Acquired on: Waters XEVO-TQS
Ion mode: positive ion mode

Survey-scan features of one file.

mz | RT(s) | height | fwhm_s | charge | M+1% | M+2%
152.920 | 266 | 1.5e6 | 5 | - | - | -
155.096 | 267 | 2.9e6 | 30 | - | - | -
279.906 | 267 | 2.6e6 | 43 | - | - | -
180.506 | 267 | 2.5e6 | 6 | - | - | -
154.776 | 267 | 2.5e6 | 25 | - | - | -
80.530 | 267 | 2.2e6 | 8 | - | - | -
136.407 | 267 | 2.1e6 | 13 | - | - | -
279.522 | 267 | 1.9e6 | 14 | - | - | -
137.495 | 267 | 1.8e6 | 8 | - | - | -
117.397 | 268 | 4.0e6 | 11 | - | - | -
193.179 | 268 | 3.7e6 | 59 | - | - | -
82.515 | 268 | 3.6e6 | 11 | - | - | -
57.617 | 268 | 3.2e6 | 80 | - | - | -
56.593 | 268 | 2.8e6 | 34 | - | - | -
86.035 | 268 | 2.6e6 | 15 | - | - | -
137.879 | 268 | 2.5e6 | 12 | - | - | -
82.067 | 268 | 2.4e6 | 7 | - | - | -
164.761 | 268 | 2.3e6 | 8 | - | - | -
193.948 | 268 | 2.2e6 | 10 | - | - | -
135.191 | 268 | 2.2e6 | 17 | - | - | -
153.752 | 268 | 2.1e6 | 9 | - | - | -
134.551 | 268 | 2.1e6 | 11 | - | - | -
133.847 | 268 | 1.7e6 | 16 | - | - | -
81.939 | 269 | 3.0e6 | 26 | - | - | -
80.658 | 269 | 2.9e6 | 27 | - | - | -
103.892 | 269 | 2.2e6 | 19 | - | - | -
148.632 | 269 | 2.0e6 | 4 | - | - | -
142.871 | 269 | 1.9e6 | 10 | - | - | -
192.603 | 270 | 3.1e6 | 86 | - | - | -
56.849 | 270 | 3.1e6 | 15 | - | - | -
236.191 | 270 | 2.4e6 | 7 | - | - | -
365.225 | 270 | 2.4e6 | 5 | - | - | -
137.623 | 270 | 2.3e6 | 19 | - | - | -
109.525 | 270 | 2.0e6 | 4 | - | - | -
80.722 | 271 | 3.1e6 | 27 | - | - | -
67.665 | 271 | 2.2e6 | 11 | - | - | -
165.145 | 271 | 2.1e6 | 6 | - | - | -
109.653 | 272 | 2.8e6 | 70 | - | - | -
180.826 | 272 | 2.7e6 | 53 | - | - | -
99.284 | 272 | 2.6e6 | 16 | - | - | -
112.661 | 272 | 2.6e6 | 24 | - | - | -
279.586 | 272 | 2.3e6 | 16 | - | - | -
72.018 | 272 | 2.2e6 | 9 | - | - | -
364.649 | 272 | 2.1e6 | 15 | - | - | -
108.053 | 272 | 1.9e6 | 11 | - | - | -
235.743 | 272 | 1.7e6 | 9 | - | - | -
192.923 | 273 | 4.2e6 | 54 | - | - | -
142.743 | 273 | 2.5e6 | 18 | - | - | -
138.071 | 273 | 2.5e6 | 7 | - | - | -
155.032 | 273 | 2.4e6 | 21 | - | - | -
58.065 | 274 | 5.2e6 | 13 | - | - | -
58.257 | 274 | 4.7e6 | 47 | - | - | -
135.063 | 274 | 2.5e6 | 27 | - | - | -
95.508 | 274 | 2.2e6 | 7 | - | - | -
141.015 | 274 | 2.2e6 | 10 | - | - | -
132.695 | 274 | 1.9e6 | 5 | - | - | -
124.310 | 275 | 3.0e6 | 39 | - | - | -
134.807 | 275 | 2.3e6 | 19 | - | - | -
119.318 | 275 | 2.3e6 | 10 | - | - | -
57.169 | 275 | 2.0e6 | 9 | - | - | -
142.807 | 276 | 3.0e6 | 12 | - | - | -
109.397 | 276 | 2.9e6 | 12 | - | - | -
177.242 | 276 | 2.4e6 | 7 | - | - | -
71.058 | 276 | 2.3e6 | 10 | - | - | -
71.762 | 276 | 2.2e6 | 37 | - | - | -
119.062 | 277 | 3.8e6 | 41 | - | - | -
118.613 | 277 | 3.1e6 | 31 | - | - | -
153.048 | 277 | 2.4e6 | 6 | - | - | -
154.968 | 278 | 4.2e6 | 6 | - | - | -
218.974 | 278 | 2.3e6 | 46 | - | - | -
83.155 | 279 | 4.6e6 | 45 | - | - | -
80.850 | 279 | 2.9e6 | 51 | - | - | -
103.956 | 279 | 2.7e6 | 39 | - | - | -
68.177 | 279 | 2.6e6 | 6 | - | - | -
133.975 | 279 | 2.3e6 | 13 | - | - | -
154.584 | 279 | 2.1e6 | 29 | - | - | -
84.883 | 279 | 2.0e6 | 4 | - | - | -
135.127 | 279 | 2.0e6 | 13 | - | - | -
58.321 | 280 | 2.7e6 | 8 | - | - | -
138.007 | 280 | 2.7e6 | 7 | - | - | -
139.351 | 280 | 2.6e6 | 9 | - | - | -
180.698 | 280 | 2.4e6 | 26 | - | - | -
71.698 | 280 | 2.1e6 | 16 | - | - | -
104.212 | 280 | 1.9e6 | 11 | - | - | -
104.084 | 281 | 3.5e6 | 5 | - | - | -
236.127 | 281 | 2.2e6 | 13 | - | - | -
69.458 | 281 | 2.1e6 | 10 | - | - | -
136.407 | 282 | 3.1e6 | 14 | - | - | -
137.431 | 282 | 3.1e6 | 36 | - | - | -
109.525 | 282 | 2.8e6 | 7 | - | - | -
67.793 | 282 | 2.8e6 | 7 | - | - | -
138.775 | 282 | 2.4e6 | 8 | - | - | -
95.316 | 282 | 2.4e6 | 21 | - | - | -
97.492 | 282 | 2.3e6 | 6 | - | - | -
279.586 | 282 | 1.7e6 | 7 | - | - | -
81.171 | 283 | 3.3e6 | 29 | - | - | -
123.222 | 283 | 2.5e6 | 5 | - | - | -
82.067 | 283 | 2.3e6 | 9 | - | - | -
57.105 | 283 | 2.1e6 | 9 | - | - | -
82.259 | 283 | 2.0e6 | 10 | - | - | -
81.811 | 284 | 2.6e6 | 51 | - | - | -
81.042 | 284 | 2.5e6 | 54 | - | - | -
81.683 | 284 | 2.2e6 | 9 | - | - | -
98.324 | 284 | 2.1e6 | 8 | - | - | -
181.146 | 284 | 2.1e6 | 6 | - | - | -
124.374 | 284 | 1.9e6 | 10 | - | - | -
180.826 | 285 | 3.5e6 | 10 | - | - | -
80.786 | 285 | 2.9e6 | 12 | - | - | -
85.075 | 285 | 2.6e6 | 23 | - | - | -
148.504 | 285 | 2.4e6 | 15 | - | - | -
180.570 | 285 | 2.4e6 | 16 | - | - | -
123.478 | 285 | 2.4e6 | 30 | - | - | -
134.999 | 285 | 2.2e6 | 14 | - | - | -
81.747 | 285 | 2.0e6 | 12 | - | - | -
138.135 | 286 | 4.5e6 | 14 | - | - | -
192.795 | 286 | 3.6e6 | 39 | - | - | -
68.561 | 286 | 3.1e6 | 42 | - | - | -
135.575 | 286 | 2.9e6 | 24 | - | - | -
82.195 | 286 | 2.5e6 | 15 | - | - | -
86.099 | 286 | 2.1e6 | 7 | - | - | -
118.549 | 287 | 2.8e6 | 25 | - | - | -
96.468 | 287 | 2.6e6 | 16 | - | - | -
67.537 | 287 | 2.5e6 | 6 | - | - | -
138.903 | 287 | 2.3e6 | 12 | - | - | -
154.904 | 287 | 2.2e6 | 5 | - | - | -
235.999 | 287 | 1.9e6 | 7 | - | - | -
192.859 | 288 | 3.7e6 | 64 | - | - | -
123.286 | 288 | 3.5e6 | 6 | - | - | -
192.731 | 288 | 3.2e6 | 72 | - | - | -
193.243 | 288 | 2.8e6 | 53 | - | - | -
121.494 | 288 | 1.9e6 | 11 | - | - | -
121.750 | 289 | 4.4e6 | 33 | - | - | -
67.729 | 289 | 3.2e6 | 22 | - | - | -
84.691 | 289 | 2.7e6 | 19 | - | - | -
68.497 | 289 | 2.4e6 | 8 | - | - | -
70.930 | 289 | 2.2e6 | 14 | - | - | -
113.109 | 290 | 4.7e6 | 23 | - | - | -
119.830 | 290 | 4.6e6 | 21 | - | - | -
80.978 | 290 | 3.4e6 | 21 | - | - | -
135.063 | 290 | 2.7e6 | 8 | - | - | -
175.322 | 290 | 2.7e6 | 7 | - | - | -
125.974 | 290 | 2.6e6 | 18 | - | - | -
119.510 | 290 | 2.4e6 | 14 | - | - | -
120.342 | 291 | 4.1e6 | 13 | - | - | -
84.947 | 291 | 3.3e6 | 33 | - | - | -
99.284 | 291 | 3.1e6 | 8 | - | - | -
138.071 | 291 | 3.0e6 | 11 | - | - | -
98.452 | 291 | 2.4e6 | 10 | - | - | -
95.700 | 292 | 5.9e6 | 32 | - | - | -
94.740 | 292 | 5.5e6 | 61 | - | - | -
119.702 | 292 | 3.4e6 | 29 | - | - | -
95.892 | 293 | 5.9e6 | 25 | - | - | -
96.212 | 293 | 5.4e6 | 41 | - | - | -
109.653 | 293 | 4.1e6 | 40 | - | - | -
119.766 | 293 | 3.7e6 | 35 | - | - | -
605.052 | 293 | 3.3e6 | 17 | - | - | -
112.661 | 293 | 3.1e6 | 18 | - | - | -
136.215 | 293 | 2.6e6 | 12 | - | - | -
85.715 | 293 | 2.1e6 | 7 | - | - | -
124.502 | 294 | 1.0e7 | 15 | - | - | -
83.603 | 294 | 6.8e6 | 30 | - | - | -
84.179 | 294 | 6.4e6 | 23 | - | - | -
121.878 | 294 | 4.4e6 | 94 | - | - | -
118.806 | 294 | 4.1e6 | 30 | - | - | -
120.214 | 294 | 3.9e6 | 45 | - | - | -
174.746 | 294 | 3.6e6 | 68 | - | - | -
143.383 | 294 | 3.0e6 | 16 | - | - | -
124.374 | 294 | 2.8e6 | 9 | - | - | -
137.687 | 294 | 2.5e6 | 38 | - | - | -
121.110 | 294 | 2.4e6 | 12 | - | - | -
84.051 | 295 | 6.7e6 | 35 | - | - | -
96.148 | 295 | 6.6e6 | 40 | - | - | -
57.809 | 295 | 5.1e6 | 87 | - | - | -
174.874 | 295 | 3.6e6 | 76 | - | - | -
120.150 | 295 | 3.5e6 | 40 | - | - | -
69.458 | 295 | 3.2e6 | 9 | - | - | -
85.907 | 295 | 3.1e6 | 11 | - | - | -
119.574 | 295 | 3.0e6 | 13 | - | - | -
123.222 | 295 | 3.0e6 | 11 | - | - | -
80.850 | 295 | 2.8e6 | 18 | - | - | -
110.293 | 295 | 2.4e6 | 55 | - | - | -
148.696 | 295 | 2.4e6 | 10 | - | - | -
68.177 | 295 | 2.2e6 | 10 | - | - | -
96.020 | 296 | 6.3e6 | 32 | - | - | -
84.115 | 296 | 6.1e6 | 38 | - | - | -
603.580 | 296 | 4.9e6 | 16 | - | - | -
120.022 | 296 | 4.6e6 | 21 | - | - | -
174.938 | 296 | 4.4e6 | 49 | - | - | -
148.824 | 296 | 4.3e6 | 52 | - | - | -
119.894 | 296 | 4.3e6 | 45 | - | - | -
109.589 | 296 | 3.8e6 | 46 | - | - | -
119.638 | 296 | 3.4e6 | 42 | - | - | -
604.860 | 296 | 3.2e6 | 17 | - | - | -
136.151 | 296 | 3.1e6 | 25 | - | - | -
81.939 | 296 | 2.3e6 | 17 | - | - | -
177.114 | 296 | 2.1e6 | 11 | - | - | -
644.864 | 297 | 8.0e6 | 18 | - | - | -
644.672 | 297 | 7.6e6 | 19 | - | - | -
108.565 | 297 | 6.3e6 | 98 | - | - | -
604.220 | 297 | 5.7e6 | 21 | - | - | -
603.772 | 297 | 5.5e6 | 15 | - | - | -
95.828 | 297 | 5.4e6 | 43 | - | - | -
96.276 | 297 | 5.4e6 | 28 | - | - | -
120.086 | 297 | 5.2e6 | 22 | - | - | -
97.940 | 297 | 4.9e6 | 51 | - | - | -
109.781 | 297 | 4.2e6 | 104 | - | - | -
95.508 | 297 | 4.0e6 | 34 | - | - | -
96.340 | 297 | 3.6e6 | 27 | - | - | -
120.278 | 297 | 3.6e6 | 13 | - | - | -
57.553 | 297 | 2.8e6 | 12 | - | - | -
80.658 | 297 | 2.4e6 | 16 | - | - | -
83.795 | 298 | 6.0e6 | 44 | - | - | -
603.708 | 298 | 5.6e6 | 14 | - | - | -
84.307 | 298 | 4.3e6 | 35 | - | - | -
125.398 | 298 | 4.2e6 | 27 | - | - | -
646.208 | 298 | 3.6e6 | 14 | - | - | -
122.262 | 298 | 3.6e6 | 64 | - | - | -
604.540 | 298 | 3.5e6 | 15 | - | - | -
604.604 | 298 | 3.3e6 | 15 | - | - | -
646.144 | 298 | 3.2e6 | 24 | - | - | -
174.490 | 298 | 3.1e6 | 9 | - | - | -
604.988 | 298 | 2.7e6 | 10 | - | - | -
216.861 | 298 | 2.4e6 | 13 | - | - | -
604.284 | 299 | 6.7e6 | 17 | - | - | -
604.156 | 299 | 6.5e6 | 17 | - | - | -
83.859 | 299 | 6.1e6 | 30 | - | - | -
84.243 | 299 | 5.7e6 | 34 | - | - | -
175.194 | 299 | 3.9e6 | 37 | - | - | -
646.400 | 299 | 3.4e6 | 9 | - | - | -
85.203 | 299 | 3.3e6 | 41 | - | - | -
94.548 | 299 | 3.2e6 | 62 | - | - | -
181.723 | 299 | 2.8e6 | 10 | - | - | -
180.890 | 299 | 2.5e6 | 13 | - | - | -
117.141 | 299 | 2.2e6 | 6 | - | - | -
645.184 | 300 | 9.4e6 | 17 | - | - | -
142.807 | 300 | 7.3e6 | 25 | - | - | -
96.084 | 300 | 6.8e6 | 23 | - | - | -
604.092 | 300 | 6.2e6 | 17 | - | - | -
603.900 | 300 | 6.1e6 | 14 | - | - | -
83.731 | 300 | 5.8e6 | 23 | - | - | -
142.487 | 300 | 4.8e6 | 32 | - | - | -
95.572 | 300 | 4.5e6 | 44 | - | - | -
148.952 | 300 | 3.2e6 | 19 | - | - | -
175.258 | 300 | 3.2e6 | 51 | - | - | -
604.796 | 300 | 3.1e6 | 12 | - | - | -
94.484 | 300 | 3.0e6 | 17 | - | - | -
69.266 | 300 | 2.7e6 | 16 | - | - | -
126.038 | 300 | 2.6e6 | 14 | - | - | -
138.775 | 300 | 2.3e6 | 11 | - | - | -
645.056 | 301 | 9.6e6 | 14 | - | - | -
644.992 | 301 | 8.9e6 | 17 | - | - | -
645.120 | 301 | 8.6e6 | 16 | - | - | -
83.987 | 301 | 6.7e6 | 33 | - | - | -
604.028 | 301 | 6.2e6 | 19 | - | - | -
142.551 | 301 | 5.8e6 | 25 | - | - | -
123.670 | 301 | 5.5e6 | 43 | - | - | -
604.476 | 301 | 4.5e6 | 12 | - | - | -
645.696 | 301 | 4.4e6 | 21 | - | - | -
645.504 | 301 | 4.3e6 | 22 | - | - | -
604.668 | 301 | 3.9e6 | 18 | - | - | -
604.924 | 301 | 2.5e6 | 8 | - | - | -
138.519 | 301 | 2.3e6 | 6 | - | - | -
644.800 | 302 | 9.5e6 | 15 | - | - | -
644.928 | 302 | 9.1e6 | 16 | - | - | -
644.736 | 302 | 8.8e6 | 14 | - | - | -
645.312 | 302 | 8.2e6 | 16 | - | - | -
645.248 | 302 | 8.0e6 | 14 | - | - | -
644.608 | 302 | 6.8e6 | 14 | - | - | -
142.743 | 302 | 6.8e6 | 29 | - | - | -
603.836 | 302 | 6.4e6 | 17 | - | - | -
645.760 | 302 | 6.1e6 | 8 | - | - | -
645.952 | 302 | 5.7e6 | 16 | - | - | -
645.888 | 302 | 5.7e6 | 19 | - | - | -
645.824 | 302 | 5.2e6 | 21 | - | - | -
603.644 | 302 | 5.1e6 | 19 | - | - | -
83.667 | 302 | 5.0e6 | 48 | - | - | -
645.632 | 302 | 4.6e6 | 21 | - | - | -
646.016 | 302 | 4.5e6 | 14 | - | - | -
119.958 | 302 | 3.5e6 | 41 | - | - | -
119.190 | 302 | 3.4e6 | 66 | - | - | -
280.098 | 302 | 3.3e6 | 8 | - | - | -
646.336 | 302 | 3.2e6 | 19 | - | - | -
85.011 | 302 | 3.0e6 | 49 | - | - | -
604.732 | 302 | 2.8e6 | 9 | - | - | -
182.043 | 302 | 2.5e6 | 11 | - | - | -
603.516 | 302 | 2.4e6 | 8 | - | - | -
83.923 | 303 | 7.2e6 | 29 | - | - | -
645.376 | 303 | 6.2e6 | 16 | - | - | -
95.764 | 303 | 6.1e6 | 30 | - | - | -
645.568 | 303 | 5.3e6 | 17 | - | - | -
646.080 | 303 | 4.8e6 | 21 | - | - | -
604.412 | 303 | 4.7e6 | 18 | - | - | -
644.544 | 303 | 4.2e6 | 18 | - | - | -
646.272 | 303 | 4.0e6 | 23 | - | - | -
82.579 | 303 | 3.6e6 | 74 | - | - | -
68.497 | 303 | 3.3e6 | 11 | - | - | -
85.139 | 303 | 3.1e6 | 22 | - | - | -
69.202 | 303 | 2.7e6 | 19 | - | - | -
71.698 | 303 | 2.3e6 | 11 | - | - | -
603.964 | 304 | 6.3e6 | 18 | - | - | -
95.636 | 304 | 5.8e6 | 37 | - | - | -
604.348 | 304 | 5.5e6 | 18 | - | - | -
69.074 | 304 | 4.0e6 | 35 | - | - | -
178.970 | 304 | 3.9e6 | 23 | - | - | -
193.179 | 304 | 3.1e6 | 14 | - | - | -
174.682 | 304 | 3.1e6 | 32 | - | - | -
71.058 | 304 | 2.9e6 | 10 | - | - | -
301.924 | 304 | 2.4e6 | 7 | - | - | -
95.956 | 305 | 7.0e6 | 26 | - | - | -
94.804 | 305 | 6.3e6 | 71 | - | - | -
645.440 | 305 | 6.2e6 | 20 | - | - | -
121.622 | 305 | 4.3e6 | 46 | - | - | -
83.539 | 305 | 4.3e6 | 31 | - | - | -
113.173 | 305 | 3.4e6 | 8 | - | - | -
70.674 | 305 | 3.0e6 | 12 | - | - | -
174.618 | 305 | 2.9e6 | 40 | - | - | -
67.857 | 305 | 2.8e6 | 10 | - | - | -
81.106 | 305 | 2.7e6 | 14 | - | - | -
143.191 | 306 | 8.9e6 | 21 | - | - | -
142.679 | 306 | 6.3e6 | 33 | - | - | -
143.063 | 306 | 6.1e6 | 29 | - | - | -
142.615 | 306 | 5.9e6 | 40 | - | - | -
112.853 | 306 | 5.0e6 | 13 | - | - | -
143.319 | 306 | 4.8e6 | 29 | - | - | -
68.882 | 306 | 3.5e6 | 83 | - | - | -
113.237 | 306 | 2.9e6 | 12 | - | - | -
68.113 | 306 | 2.9e6 | 10 | - | - | -
70.866 | 306 | 2.9e6 | 27 | - | - | -
216.925 | 306 | 2.7e6 | 5 | - | - | -
97.364 | 306 | 2.4e6 | 37 | - | - | -
142.871 | 307 | 7.0e6 | 19 | - | - | -
148.888 | 307 | 3.9e6 | 53 | - | - | -
125.910 | 307 | 3.3e6 | 14 | - | - | -
216.797 | 307 | 3.2e6 | 9 | - | - | -
67.985 | 307 | 2.8e6 | 12 | - | - | -
80.978 | 307 | 2.6e6 | 6 | - | - | -
112.341 | 308 | 5.5e6 | 41 | - | - | -
175.130 | 308 | 5.1e6 | 57 | - | - | -
143.383 | 308 | 4.7e6 | 10 | - | - | -
142.935 | 309 | 6.9e6 | 32 | - | - | -
111.445 | 309 | 6.6e6 | 37 | - | - | -
143.127 | 309 | 6.3e6 | 31 | - | - | -
526.774 | 309 | 3.6e6 | 9 | - | - | -
118.806 | 309 | 3.3e6 | 38 | - | - | -
526.902 | 309 | 2.7e6 | 12 | - | - | -
55.504 | 309 | 2.6e6 | 5 | - | - | -
140.247 | 309 | 2.4e6 | 17 | - | - | -
111.509 | 310 | 8.5e6 | 29 | - | - | -
142.999 | 310 | 6.7e6 | 26 | - | - | -
123.862 | 310 | 6.6e6 | 45 | - | - | -
123.734 | 310 | 6.4e6 | 9 | - | - | -
124.054 | 310 | 5.9e6 | 114 | - | - | -
143.255 | 310 | 5.6e6 | 36 | - | - | -
122.134 | 310 | 4.9e6 | 76 | - | - | -
84.819 | 310 | 3.6e6 | 49 | - | - | -
139.479 | 310 | 3.5e6 | 19 | - | - | -
278.370 | 310 | 3.4e6 | 9 | - | - | -
137.367 | 310 | 3.2e6 | 9 | - | - | -
178.906 | 310 | 2.7e6 | 6 | - | - | -
527.094 | 310 | 2.4e6 | 7 | - | - | -
123.798 | 311 | 5.3e6 | 118 | - | - | -
124.118 | 311 | 5.1e6 | 54 | - | - | -
175.002 | 311 | 4.4e6 | 67 | - | - | -
148.696 | 311 | 3.9e6 | 19 | - | - | -
174.810 | 311 | 3.7e6 | 49 | - | - | -
56.273 | 311 | 3.6e6 | 15 | - | - | -
175.066 | 311 | 3.5e6 | 62 | - | - | -
68.818 | 311 | 3.3e6 | 8 | - | - | -
182.299 | 311 | 2.5e6 | 5 | - | - | -
104.148 | 311 | 2.4e6 | 5 | - | - | -
181.595 | 311 | 2.4e6 | 6 | - | - | -
148.952 | 312 | 4.1e6 | 22 | - | - | -
82.515 | 312 | 3.6e6 | 24 | - | - | -
97.620 | 312 | 3.2e6 | 8 | - | - | -
86.803 | 312 | 3.0e6 | 19 | - | - | -
80.914 | 312 | 3.0e6 | 20 | - | - | -
83.283 | 312 | 3.0e6 | 34 | - | - | -
526.518 | 312 | 2.8e6 | 8 | - | - | -
526.646 | 312 | 2.8e6 | 7 | - | - | -
164.825 | 312 | 2.7e6 | 8 | - | - | -
386.091 | 313 | 3.6e6 | 8 | - | - | -
118.934 | 313 | 3.1e6 | 15 | - | - | -
84.947 | 313 | 2.9e6 | 4 | - | - | -
95.316 | 313 | 2.6e6 | 5 | - | - | -
174.554 | 313 | 2.5e6 | 10 | - | - | -
110.229 | 314 | 4.9e6 | 53 | - | - | -
83.219 | 314 | 4.3e6 | 40 | - | - | -
385.451 | 314 | 3.5e6 | 14 | - | - | -
134.615 | 314 | 3.4e6 | 11 | - | - | -
99.028 | 314 | 3.3e6 | 18 | - | - | -
173.978 | 314 | 3.1e6 | 7 | - | - | -
192.859 | 314 | 2.9e6 | 14 | - | - | -
112.661 | 314 | 2.9e6 | 19 | - | - | -
123.926 | 315 | 6.6e6 | 52 | - | - | -
363.497 | 315 | 3.5e6 | 18 | - | - | -
385.835 | 315 | 3.2e6 | 10 | - | - | -
119.062 | 315 | 3.0e6 | 13 | - | - | -
160.857 | 315 | 2.7e6 | 5 | - | - | -
82.003 | 315 | 2.2e6 | 6 | - | - | -
152.344 | 316 | 8.4e6 | 19 | - | - | -
